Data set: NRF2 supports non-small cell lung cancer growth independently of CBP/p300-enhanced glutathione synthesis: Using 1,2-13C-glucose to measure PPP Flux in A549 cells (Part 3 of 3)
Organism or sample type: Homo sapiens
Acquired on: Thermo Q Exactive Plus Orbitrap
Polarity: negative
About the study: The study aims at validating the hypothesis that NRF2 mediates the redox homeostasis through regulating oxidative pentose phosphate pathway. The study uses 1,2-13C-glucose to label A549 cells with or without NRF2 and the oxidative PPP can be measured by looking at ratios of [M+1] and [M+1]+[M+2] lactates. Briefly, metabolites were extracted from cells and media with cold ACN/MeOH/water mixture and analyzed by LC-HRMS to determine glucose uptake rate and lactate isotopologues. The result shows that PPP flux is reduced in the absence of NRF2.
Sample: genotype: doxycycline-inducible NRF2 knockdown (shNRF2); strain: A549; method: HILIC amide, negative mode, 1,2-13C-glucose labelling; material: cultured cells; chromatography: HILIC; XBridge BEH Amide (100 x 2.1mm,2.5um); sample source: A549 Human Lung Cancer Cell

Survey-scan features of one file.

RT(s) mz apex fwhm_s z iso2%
215 161.045 8.1e5 7 - -
215 314.083 6.5e5 2 - -
215 197.807 5.5e5 3 - -
215 244.026 4.2e5 3 - -
215 248.960 3.7e5 13 - -
215 312.076 3.7e5 2 - -
215 198.074 2.7e6 3 1 -
215 163.051 1.6e6 5 - -
215 227.068 7.0e5 4 - -
215 61.019 3.3e5 4 - -
215 89.940 3.3e5 11 - -
215 312.158 1.1e6 3 - -
215 103.030 7.5e5 5 - -
215 143.034 6.0e5 4 - -
215 217.012 6.0e5 2 - -
215 310.151 5.8e5 2 - -
215 121.041 5.3e5 5 - -
215 130.038 3.3e5 3 - -
216 219.018 1.1e6 1 - -
216 101.023 8.8e5 6 - -
216 125.023 4.9e5 17 - -
216 133.041 4.6e5 4 - -
216 131.034 4.3e5 4 - -
216 131.090 3.0e6 4 - -
216 264.935 5.0e5 2 - -
216 348.896 3.7e5 2 - -
217 172.985 2.5e6 4 1 10
217 174.992 1.6e6 4 - -
217 280.908 2.5e6 5 - -
217 364.870 1.7e6 5 1 -
217 196.946 1.2e6 5 - -
217 448.831 8.5e5 5 - -
217 462.847 6.8e5 4 - -
217 286.854 5.2e5 4 - -
217 450.829 3.7e5 4 - -
217 616.754 3.5e5 4 - -
217 118.930 1.8e6 2 - -
217 378.886 1.1e6 4 - -
217 294.924 1.0e6 4 - -
217 381.972 9.3e5 2 1 19
217 532.793 8.0e5 4 - -
217 546.809 6.8e5 4 - -
217 228.064 5.0e5 3 - -
217 465.933 4.8e5 2 - -
217 298.010 4.0e5 3 - -
217 282.906 3.7e5 5 - -
217 630.770 3.7e5 3 - -
217 210.962 3.3e5 4 - -
218 384.840 4.8e5 3 - -
218 300.879 4.5e5 3 - -
218 562.782 4.3e6 3 1 43
218 408.875 2.8e6 2 1 27
218 492.837 2.2e6 2 1 37
218 646.744 2.2e6 3 - -
218 648.742 1.1e6 2 1 21
218 730.706 8.5e5 2 1 58
218 716.690 8.0e5 3 - -
218 744.722 4.5e5 2 - -
218 718.689 4.4e5 3 - -
218 566.779 3.8e5 3 - -
218 590.814 3.7e5 2 - -
218 482.818 3.5e5 2 - -
218 548.767 5.0e6 3 1 41
218 226.936 3.0e6 3 1 14
218 632.728 2.1e6 3 1 50
218 324.914 2.1e6 2 1 20
218 576.798 1.7e6 2 1 37
218 156.990 1.5e6 3 - -
218 660.760 9.3e5 2 1 52
218 302.065 8.5e5 2 1 -
218 506.852 4.7e5 1 - -
218 422.891 4.5e5 2 - -
218 370.815 4.1e5 3 - -
218 366.868 3.9e5 5 - -
219 218.103 3.5e6 2 1 -
219 120.927 6.2e5 4 - -
219 552.764 4.1e5 3 - -
219 240.952 3.2e5 3 - -
220 289.102 9.5e5 2 1 -
220 371.048 5.5e5 3 1 -
220 111.019 1.8e6 1 - -
220 132.057 8.6e5 1 - -
220 132.928 4.3e5 6 - -
220 88.039 2.0e6 1 1 6
220 130.930 9.5e5 5 - -
220 172.985 1.1e6 2 - -
220 71.013 9.9e5 2 - -
221 214.012 8.0e5 2 1 24
221 135.067 6.5e5 2 - -
221 307.112 1.8e6 2 1 -
221 101.023 8.0e5 3 - -
221 103.030 7.6e5 3 1 -
221 143.034 5.3e5 3 - -
221 389.058 3.9e5 2 1 -
222 71.013 2.1e6 1 - -
222 148.043 1.1e6 1 1 -
222 60.016 6.3e5 2 - -
222 312.121 3.7e5 3 - -
222 145.041 9.6e5 2 - -
222 87.008 4.7e5 10 - -
